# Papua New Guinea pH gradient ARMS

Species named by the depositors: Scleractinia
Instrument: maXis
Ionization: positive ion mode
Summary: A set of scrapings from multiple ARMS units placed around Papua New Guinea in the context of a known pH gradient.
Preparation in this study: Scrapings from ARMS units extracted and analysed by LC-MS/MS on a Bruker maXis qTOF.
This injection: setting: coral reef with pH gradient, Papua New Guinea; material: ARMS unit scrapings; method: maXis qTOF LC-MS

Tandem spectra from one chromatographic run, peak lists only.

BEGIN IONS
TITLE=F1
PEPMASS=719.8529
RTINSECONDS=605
158.965 37
187.056 14
223.090 15
226.950 100
227.952 11
228.952 16
242.925 20
243.937 23
244.966 11
265.978 19
267.024 11
291.150 12
310.923 12
333.944 13
343.264 13
362.943 13
378.895 12
394.886 13
402.939 12
405.328 13
430.906 11
446.970 14
472.919 13
532.893 15
608.851 13
649.567 12
652.299 21
653.392 12
END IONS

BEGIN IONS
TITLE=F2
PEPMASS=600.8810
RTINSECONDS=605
55.962 8
114.090 8
158.963 19
200.955 7
226.949 100
228.949 9
263.112 8
265.952 8
290.064 8
294.937 8
328.994 11
339.165 9
359.434 8
362.926 20
363.920 7
389.251 8
430.913 27
433.906 8
463.213 6
464.881 7
498.895 14
505.286 6
541.375 8
581.345 7
597.877 10
598.390 10
598.451 8
598.884 7
END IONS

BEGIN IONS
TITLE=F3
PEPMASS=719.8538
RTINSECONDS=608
107.965 20
158.965 34
197.976 16
226.949 100
226.979 23
227.954 31
243.935 18
244.948 18
265.967 17
294.932 15
295.945 16
310.925 20
311.928 28
313.892 16
359.205 15
362.929 15
363.928 18
379.903 17
430.321 16
430.915 19
431.916 16
433.099 16
498.916 15
528.882 16
565.374 19
651.297 23
652.296 29
717.406 18
END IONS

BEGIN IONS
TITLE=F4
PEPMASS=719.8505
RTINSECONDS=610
158.963 22
174.938 13
226.951 100
228.956 24
242.929 19
243.947 42
261.140 16
265.960 24
294.937 16
310.926 22
321.142 15
336.926 25
362.925 18
370.083 14
378.909 26
379.913 17
379.939 17
403.270 13
404.919 15
420.890 14
430.915 27
459.907 16
488.930 18
495.086 13
596.908 15
651.296 14
717.581 14
718.266 18
END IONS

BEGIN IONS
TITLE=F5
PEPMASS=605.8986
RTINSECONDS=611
106.949 15
129.988 43
158.963 27
200.953 100
226.953 77
227.960 16
234.104 15
242.931 15
264.929 15
265.964 27
268.938 14
280.196 15
294.954 21
336.929 27
362.931 14
373.141 14
373.264 15
378.907 15
402.966 18
404.912 16
419.300 14
437.190 15
443.894 14
536.316 14
543.492 17
603.473 18
603.541 19
603.578 14
END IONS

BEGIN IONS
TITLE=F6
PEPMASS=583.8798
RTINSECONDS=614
158.964 21
174.938 13
175.956 12
202.971 12
226.953 100
227.961 13
242.924 37
243.937 21
244.977 17
263.122 11
265.958 25
309.992 12
310.904 11
311.002 11
312.992 11
336.922 13
362.928 14
376.335 12
378.891 13
379.917 25
404.906 16
420.969 14
469.328 12
519.204 14
549.821 13
574.871 13
581.359 15
583.885 13
END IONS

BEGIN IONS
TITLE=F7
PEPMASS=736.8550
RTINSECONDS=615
158.963 34
208.956 22
226.950 100
227.942 16
228.950 15
242.925 18
256.966 19
265.956 20
294.942 29
298.983 26
353.275 17
362.932 51
381.292 19
404.911 17
404.945 18
430.913 50
432.955 15
462.880 19
469.344 15
472.895 15
498.900 14
511.193 14
566.884 28
599.886 14
634.871 21
641.142 15
702.856 21
734.808 15
END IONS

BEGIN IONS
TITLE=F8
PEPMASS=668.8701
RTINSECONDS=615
158.965 13
200.959 16
226.952 100
242.925 14
258.896 13
265.958 16
276.934 12
294.941 19
362.923 20
371.132 12
371.212 16
393.296 12
394.880 13
400.910 13
430.925 32
431.918 17
434.908 11
437.206 12
437.356 12
498.902 26
530.876 20
566.980 15
584.861 10
596.581 14
600.847 11
632.399 10
634.860 21
666.308 12
END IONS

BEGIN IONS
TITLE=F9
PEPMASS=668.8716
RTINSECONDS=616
129.985 23
136.114 18
158.965 17
211.101 20
226.950 100
258.902 19
294.937 32
301.091 16
302.980 16
354.898 14
362.929 50
363.938 15
392.241 18
430.911 57
433.935 19
462.878 19
463.869 17
498.902 33
530.525 17
540.893 14
566.878 17
568.898 15
570.851 17
603.197 17
624.851 15
634.881 16
666.603 15
667.261 22
END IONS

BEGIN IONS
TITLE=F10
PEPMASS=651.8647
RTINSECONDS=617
107.967 12
129.990 11
158.964 29
159.967 11
173.985 12
175.037 10
175.954 13
200.955 11
209.108 13
221.112 12
226.950 100
239.083 12
242.932 10
243.939 10
265.952 14
265.973 10
266.962 12
294.936 11
302.204 12
311.941 10
362.919 27
379.915 12
401.933 11
430.914 11
511.928 10
561.418 11
586.479 14
587.552 11
END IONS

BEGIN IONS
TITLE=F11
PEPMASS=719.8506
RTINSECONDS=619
158.959 17
215.064 9
226.949 100
228.955 9
239.967 9
242.926 8
243.934 8
250.951 8
268.947 10
311.929 9
362.930 12
376.950 10
379.925 10
380.941 9
392.931 8
394.835 9
403.044 9
430.924 9
446.836 9
446.910 9
462.873 9
488.870 10
514.890 10
515.904 10
649.456 9
651.298 11
686.393 8
717.548 10
END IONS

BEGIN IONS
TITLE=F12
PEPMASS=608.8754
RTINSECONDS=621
129.978 8
139.034 11
158.889 12
189.122 8
195.111 12
200.950 60
226.949 30
249.148 8
265.957 9
266.959 8
268.960 13
270.975 8
294.936 16
336.927 100
364.934 8
365.230 8
402.939 9
403.927 9
404.917 22
406.940 9
430.922 11
472.904 14
514.907 9
540.886 9
541.144 8
572.355 10
576.939 8
605.400 10
END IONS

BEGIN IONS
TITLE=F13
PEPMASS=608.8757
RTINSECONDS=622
90.977 9
135.002 11
158.962 9
200.952 56
226.950 41
242.930 9
264.915 12
265.961 15
269.949 10
270.982 10
294.938 12
336.927 100
349.915 12
362.920 18
401.949 10
404.911 44
407.298 11
408.005 9
430.910 10
443.925 13
469.930 9
472.896 19
498.894 14
515.881 15
547.459 9
575.387 11
606.408 10
607.359 10
END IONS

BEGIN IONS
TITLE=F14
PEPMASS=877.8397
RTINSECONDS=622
158.967 16
197.968 14
217.103 14
226.951 100
297.099 17
334.949 15
336.920 28
362.923 22
378.908 16
401.943 27
404.912 30
430.916 23
431.898 17
446.899 15
469.926 13
471.924 13
472.966 14
474.925 15
479.363 14
498.899 16
537.913 28
540.894 18
605.888 16
628.828 13
647.864 13
719.831 14
787.830 17
812.857 14
END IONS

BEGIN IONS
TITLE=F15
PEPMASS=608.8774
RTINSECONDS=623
90.975 13
158.968 20
200.952 100
226.949 54
227.952 13
242.931 13
265.964 46
333.937 18
335.101 13
336.926 62
337.929 13
362.924 44
401.931 21
403.931 13
404.907 38
412.200 14
446.937 16
472.887 14
472.923 19
490.856 14
514.885 16
532.852 17
541.352 15
582.877 14
594.577 14
605.458 14
606.400 26
607.238 15
END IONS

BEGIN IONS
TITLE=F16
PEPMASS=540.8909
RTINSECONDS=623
129.985 17
132.986 11
134.999 5
158.963 14
174.947 7
197.976 19
198.981 8
200.950 100
201.020 7
201.952 6
203.063 9
203.173 7
221.968 6
222.977 9
225.209 5
226.946 13
228.949 8
242.840 7
265.957 14
265.967 8
273.111 5
291.187 8
378.935 6
417.295 5
473.360 6
498.367 8
538.624 5
538.864 11
END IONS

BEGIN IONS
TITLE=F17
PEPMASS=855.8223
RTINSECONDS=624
127.868 19
158.959 14
173.073 16
226.952 100
242.942 19
268.959 19
294.941 14
362.930 24
430.908 27
432.924 14
447.907 20
485.097 14
488.874 16
498.904 13
537.917 23
566.880 22
582.890 14
583.372 15
583.891 27
622.863 14
634.889 14
647.889 20
650.849 29
651.863 15
676.847 18
718.870 13
719.849 17
741.893 13
END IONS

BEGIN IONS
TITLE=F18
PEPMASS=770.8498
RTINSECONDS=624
158.963 10
159.962 6
200.952 7
216.911 5
226.950 100
227.951 5
238.117 5
294.936 25
295.937 6
311.922 6
362.923 61
363.923 9
430.911 40
431.900 8
432.906 5
433.996 5
459.203 5
486.363 5
498.899 8
500.910 5
560.530 5
566.874 7
634.911 6
635.882 5
700.624 5
703.302 5
705.505 5
768.498 6
END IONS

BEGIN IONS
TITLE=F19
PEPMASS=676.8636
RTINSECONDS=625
145.963 16
200.947 17
209.081 17
226.949 53
265.956 45
268.936 20
269.968 14
333.957 18
336.919 100
337.934 22
362.924 26
404.916 33
405.010 15
405.912 23
406.950 14
409.234 18
420.883 30
430.915 25
430.995 15
437.195 19
447.908 16
471.931 18
472.902 45
540.893 26
543.042 14
611.484 14
619.513 14
675.343 14
END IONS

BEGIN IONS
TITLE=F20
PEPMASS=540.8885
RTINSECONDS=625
106.952 13
129.984 16
134.998 28
142.937 9
158.966 11
197.981 12
199.982 10
200.949 100
226.949 10
243.947 24
255.091 11
265.945 9
266.152 19
268.854 14
275.876 15
310.936 13
314.893 10
320.857 12
336.972 11
338.896 9
349.355 15
362.928 14
451.199 15
471.369 10
473.215 11
506.300 13
509.561 14
538.608 9
END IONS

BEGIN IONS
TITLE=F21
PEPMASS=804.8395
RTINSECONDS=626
158.965 27
226.948 100
237.031 15
294.934 26
362.924 56
401.940 13
416.961 15
430.914 54
447.891 14
463.872 15
471.940 14
498.915 13
499.905 14
530.859 14
540.263 16
540.893 15
566.922 16
572.129 15
581.901 16
582.876 14
601.897 15
602.791 14
603.319 15
634.874 26
672.256 14
702.955 16
742.918 14
770.846 14
END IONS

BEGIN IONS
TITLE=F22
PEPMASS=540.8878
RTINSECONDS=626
129.989 20
132.988 16
135.001 16
142.944 16
143.023 14
144.945 16
158.964 40
187.074 13
197.972 26
198.954 11
199.988 19
200.950 100
226.947 54
241.034 11
242.932 11
243.941 17
265.960 19
266.981 13
271.898 21
285.913 13
336.917 13
361.024 13
366.907 11
378.922 13
406.105 14
479.262 12
538.415 14
539.348 17
END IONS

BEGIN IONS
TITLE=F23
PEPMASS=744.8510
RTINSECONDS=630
158.962 19
226.953 100
243.939 15
247.064 16
294.935 20
329.237 19
336.923 28
337.932 16
362.932 21
385.269 15
401.935 41
404.914 38
420.888 19
430.968 17
443.926 17
453.229 15
470.921 17
472.900 66
537.899 16
540.890 20
566.888 16
570.942 15
608.578 19
608.881 22
634.882 17
635.886 15
673.229 16
719.832 15
END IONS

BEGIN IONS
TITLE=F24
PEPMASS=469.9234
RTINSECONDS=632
109.064 10
129.987 100
158.959 12
196.107 10
197.971 19
200.954 28
205.079 9
211.075 12
226.957 10
241.128 10
265.961 17
291.184 11
301.112 13
330.882 9
331.824 4
332.143 8
399.189 8
401.232 10
403.276 7
411.260 4
427.340 5
467.172 6
467.223 9
467.314 11
467.413 8
467.451 8
467.520 8
END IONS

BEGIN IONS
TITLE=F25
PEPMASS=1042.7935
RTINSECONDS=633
135.009 17
158.965 31
218.923 15
226.953 100
294.940 32
296.946 23
310.907 14
315.705 20
336.929 23
362.925 24
405.286 14
411.185 14
430.922 31
431.917 22
498.906 40
562.507 15
566.896 78
567.913 14
587.647 14
634.881 64
636.887 17
702.870 26
770.863 22
771.846 15
835.343 20
838.839 17
839.864 17
908.843 17
END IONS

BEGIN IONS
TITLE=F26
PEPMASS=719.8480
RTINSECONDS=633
158.958 12
174.083 17
174.932 18
175.955 15
226.948 100
242.286 17
243.937 38
265.968 19
294.937 13
310.938 10
329.260 18
362.924 40
364.906 16
378.923 12
379.915 20
393.289 11
394.893 11
401.938 17
430.910 22
448.190 11
468.857 16
472.923 15
485.358 15
540.893 14
583.828 11
651.276 11
651.321 26
686.965 11
END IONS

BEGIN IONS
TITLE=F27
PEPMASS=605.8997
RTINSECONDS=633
107.084 11
129.988 40
142.078 15
158.964 18
197.980 10
199.973 10
200.950 100
226.953 47
242.927 11
243.136 10
265.959 43
266.997 13
267.084 10
268.961 15
294.948 12
327.327 16
336.226 16
341.303 10
365.115 10
384.763 9
396.892 12
426.479 11
432.910 10
467.195 11
585.859 14
603.392 11
603.529 14
604.400 12
END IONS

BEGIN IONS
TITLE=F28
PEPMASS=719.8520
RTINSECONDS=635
90.979 16
123.038 12
157.097 19
158.962 32
170.915 12
197.977 14
200.950 16
218.923 16
221.972 12
226.951 100
242.929 46
242.953 14
243.937 12
265.956 19
282.951 17
294.936 22
310.909 14
310.937 30
313.174 13
325.203 13
336.932 27
362.923 19
401.936 16
430.920 12
447.247 13
498.894 14
649.946 12
651.312 12
END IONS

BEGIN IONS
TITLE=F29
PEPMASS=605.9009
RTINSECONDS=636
129.990 25
132.982 9
158.961 9
159.116 9
174.932 10
197.977 11
200.951 94
226.950 100
227.960 10
239.968 8
265.968 37
266.983 13
268.960 10
268.993 9
310.924 12
336.930 8
337.928 9
356.916 11
362.918 11
378.905 8
383.202 10
405.001 9
468.326 10
534.514 9
569.860 12
579.281 10
603.303 8
603.411 10
END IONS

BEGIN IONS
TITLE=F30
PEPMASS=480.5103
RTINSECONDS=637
158.964 71
162.942 76
176.073 76
192.115 77
200.954 86
216.968 64
218.916 100
223.138 58
226.957 50
228.236 89
253.100 70
256.264 73
267.282 82
280.935 83
281.169 59
284.281 67
320.859 62
343.231 86
347.292 70
350.970 70
351.204 70
360.976 50
368.376 68
393.303 88
404.220 77
413.236 56
414.273 59
477.370 56
END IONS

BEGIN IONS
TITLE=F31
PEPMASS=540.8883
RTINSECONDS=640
129.987 21
130.992 11
135.005 9
158.961 29
159.193 10
191.101 14
197.968 10
198.955 13
200.951 100
202.955 11
209.111 7
221.969 14
226.950 27
265.960 17
266.986 10
268.947 8
269.169 13
270.987 10
312.937 9
315.884 9
336.933 7
337.136 12
354.037 12
362.922 10
480.240 7
483.525 9
498.292 11
502.490 11
END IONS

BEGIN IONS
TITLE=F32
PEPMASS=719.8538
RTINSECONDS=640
90.977 13
129.988 17
135.004 14
158.963 18
200.950 15
226.951 100
242.911 17
243.938 28
244.929 11
255.019 12
265.969 11
266.960 11
274.887 13
294.932 20
311.928 19
312.909 12
315.152 13
362.932 20
379.924 40
404.928 16
420.885 17
446.895 14
447.905 21
457.352 11
469.912 12
504.862 11
530.852 11
616.567 11
END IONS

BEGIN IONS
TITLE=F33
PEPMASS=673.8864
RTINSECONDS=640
122.093 21
129.984 15
194.120 18
200.951 82
226.948 39
231.098 17
242.914 18
243.939 30
243.961 16
264.947 15
265.961 100
283.117 15
308.905 17
310.941 15
336.926 49
350.936 16
354.903 15
396.229 19
430.906 17
434.882 24
459.039 17
469.942 16
472.895 21
516.461 16
530.865 18
569.873 15
573.170 17
671.681 17
END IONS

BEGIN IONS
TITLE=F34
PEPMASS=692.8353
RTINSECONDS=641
158.963 11
200.949 25
216.927 13
217.943 12
218.925 12
221.972 11
226.948 100
227.952 13
270.976 15
282.947 23
285.937 12
286.975 14
294.932 11
320.249 14
336.924 27
337.229 15
351.947 15
352.892 13
354.894 20
362.919 13
396.883 12
412.921 12
425.138 12
447.918 14
516.262 15
540.903 12
542.919 17
570.876 18
END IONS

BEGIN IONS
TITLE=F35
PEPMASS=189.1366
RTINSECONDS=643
132.068 17
134.099 100
135.100 16
148.116 12
149.123 49
150.123 17
158.084 15
159.093 13
160.113 29
161.111 15
161.174 10
162.085 5
173.110 14
END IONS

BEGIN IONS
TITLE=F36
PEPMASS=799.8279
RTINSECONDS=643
158.963 20
185.016 26
200.955 20
226.951 100
251.130 20
265.961 17
294.926 21
320.868 21
336.939 17
362.928 37
394.889 17
421.905 20
426.151 16
462.870 16
498.926 33
527.897 15
529.883 18
537.926 17
597.882 18
605.908 19
617.832 16
634.891 18
647.879 17
676.857 15
689.848 17
694.870 18
760.835 16
776.483 23
END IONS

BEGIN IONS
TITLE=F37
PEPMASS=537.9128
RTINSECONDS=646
109.106 16
129.990 28
134.996 15
158.963 16
197.968 20
199.985 14
200.950 100
208.095 14
208.917 11
209.110 16
216.926 12
226.949 29
230.924 15
239.162 11
242.926 12
264.923 14
265.968 24
300.900 12
301.201 14
333.002 13
339.186 10
401.255 15
404.366 10
427.236 12
495.306 10
504.320 18
535.335 13
536.326 12
END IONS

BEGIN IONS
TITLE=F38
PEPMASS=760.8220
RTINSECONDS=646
129.993 20
158.963 35
193.085 18
197.972 15
200.956 18
216.922 41
226.952 100
227.952 18
265.964 17
281.935 17
282.962 15
284.998 18
285.062 19
294.939 35
336.936 44
352.899 59
353.910 37
362.934 31
393.308 26
394.297 17
404.919 19
422.905 16
447.336 15
472.907 17
495.585 24
540.903 25
544.872 17
609.844 18
END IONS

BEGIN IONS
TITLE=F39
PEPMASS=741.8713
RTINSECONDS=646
129.988 12
130.968 15
200.951 47
217.929 11
226.954 100
227.952 21
242.932 15
265.963 69
267.095 12
268.939 14
286.906 15
312.946 13
326.921 12
333.947 16
335.954 12
336.023 12
336.930 23
362.931 12
379.927 14
401.938 19
401.971 12
402.923 14
404.919 43
430.914 16
432.925 16
445.276 12
514.927 13
609.864 13
END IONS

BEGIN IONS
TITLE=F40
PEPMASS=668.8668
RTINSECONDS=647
158.964 30
167.064 9
200.949 8
201.961 9
226.954 100
227.954 13
243.947 9
258.914 9
259.918 9
291.231 11
326.059 8
340.193 9
354.281 10
362.931 49
363.936 9
364.931 9
379.940 10
430.911 27
431.919 8
432.926 9
434.397 8
460.862 9
483.850 9
498.911 20
501.965 8
583.317 8
611.470 9
667.069 10
END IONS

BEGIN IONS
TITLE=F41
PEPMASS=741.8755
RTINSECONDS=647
158.965 34
200.955 48
226.953 100
228.964 16
242.934 15
260.110 13
265.966 88
266.970 24
289.211 16
294.940 14
311.011 13
311.938 16
336.931 27
337.189 14
362.938 27
363.932 16
382.294 14
404.926 23
430.920 14
446.903 14
472.897 27
473.842 16
490.884 15
514.894 16
515.909 13
540.893 14
617.830 13
738.509 15
END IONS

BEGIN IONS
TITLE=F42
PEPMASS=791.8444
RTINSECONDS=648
129.992 20
185.117 11
226.954 100
268.969 12
277.138 12
278.189 14
294.937 18
362.927 20
379.924 15
381.297 12
427.230 11
430.926 23
472.905 18
482.206 11
498.915 17
537.910 14
567.909 11
583.894 11
635.911 11
642.156 12
651.890 16
657.175 12
658.998 13
676.876 12
679.302 12
741.926 12
770.830 12
789.524 15
END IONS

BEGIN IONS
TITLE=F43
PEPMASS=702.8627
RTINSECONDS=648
158.965 16
226.952 100
227.955 8
294.940 16
336.928 4
362.929 36
363.933 4
430.916 16
END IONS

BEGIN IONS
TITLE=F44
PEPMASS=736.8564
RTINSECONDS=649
158.965 31
160.962 18
161.205 15
170.001 18
222.976 15
226.952 100
227.958 16
265.961 21
267.970 15
294.940 27
327.915 22
336.923 14
362.931 55
379.934 15
395.895 17
395.990 21
423.177 15
430.918 73
431.916 22
463.901 14
465.220 34
498.905 17
499.920 15
566.870 34
568.922 20
634.888 22
702.870 37
733.684 15
END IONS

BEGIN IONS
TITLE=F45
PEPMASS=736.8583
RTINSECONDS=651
158.961 9
165.088 8
226.951 100
227.960 10
239.965 11
242.928 12
265.957 17
266.934 9
294.937 17
327.086 9
362.922 12
376.330 8
381.315 10
410.156 8
430.914 45
431.901 11
498.900 22
500.923 9
566.892 19
567.871 8
570.844 8
571.072 10
599.896 12
621.863 9
626.856 8
634.882 17
635.902 8
702.862 16
END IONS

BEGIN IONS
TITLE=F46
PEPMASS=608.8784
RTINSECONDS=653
129.986 15
132.989 14
161.005 15
200.952 100
202.996 18
205.037 15
226.953 26
228.953 17
242.928 15
265.961 49
268.968 14
270.982 14
336.929 91
337.918 14
362.925 17
377.915 14
379.912 15
404.913 52
405.920 27
430.911 20
440.170 16
446.887 21
451.309 14
472.890 14
472.936 17
541.123 15
559.226 14
606.363 15
END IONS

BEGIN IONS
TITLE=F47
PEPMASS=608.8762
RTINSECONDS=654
129.989 17
145.958 16
158.961 48
200.951 59
226.950 46
227.951 13
228.945 14
239.979 13
243.942 14
247.122 12
265.963 53
268.938 16
277.104 15
336.920 100
337.929 17
362.932 41
375.321 13
378.896 12
379.912 17
401.955 20
404.915 34
447.904 14
469.906 15
472.912 23
498.897 21
576.408 18
606.398 14
606.467 13
END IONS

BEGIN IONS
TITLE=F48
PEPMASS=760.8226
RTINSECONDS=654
158.964 11
159.960 12
216.922 22
226.949 100
256.948 12
265.957 14
268.979 11
270.973 11
294.933 21
333.202 14
336.931 30
349.918 12
352.890 15
354.903 16
362.931 35
393.290 30
401.931 14
420.878 18
421.885 11
423.120 13
430.915 14
469.936 16
472.895 12
498.906 18
558.136 11
614.136 12
676.852 11
744.878 14
END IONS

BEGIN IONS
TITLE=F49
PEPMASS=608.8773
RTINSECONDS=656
129.986 10
158.965 27
200.948 60
201.951 10
226.948 62
227.948 11
265.952 31
266.951 11
270.978 14
334.921 13
336.924 100
339.936 11
351.127 10
362.923 13
379.921 12
401.924 10
404.911 44
406.945 13
426.847 11
447.901 11
469.934 11
471.920 11
472.883 11
501.483 11
541.886 11
542.966 12
577.839 16
606.385 16
END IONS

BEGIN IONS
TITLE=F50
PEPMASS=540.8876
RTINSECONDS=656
129.986 25
130.992 22
134.998 18
147.994 11
158.963 11
159.969 13
160.965 11
174.999 14
198.959 10
198.989 13
200.948 100
201.951 10
226.251 12
226.947 17
227.951 9
236.118 9
240.274 9
243.936 11
253.139 12
265.959 12
266.964 11
269.934 9
336.919 14
359.205 13
362.294 11
401.257 11
466.351 12
504.330 15
END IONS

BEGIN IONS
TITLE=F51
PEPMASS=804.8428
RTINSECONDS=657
158.965 19
226.948 100
228.951 19
249.154 14
294.938 26
310.950 15
333.955 12
362.927 34
378.907 12
430.911 37
462.875 14
495.567 13
498.895 22
517.908 12
532.819 15
540.870 15
558.827 15
566.880 29
567.896 16
568.879 12
583.881 17
598.889 15
599.839 15
601.200 15
634.872 18
671.127 16
702.848 31
770.851 16
END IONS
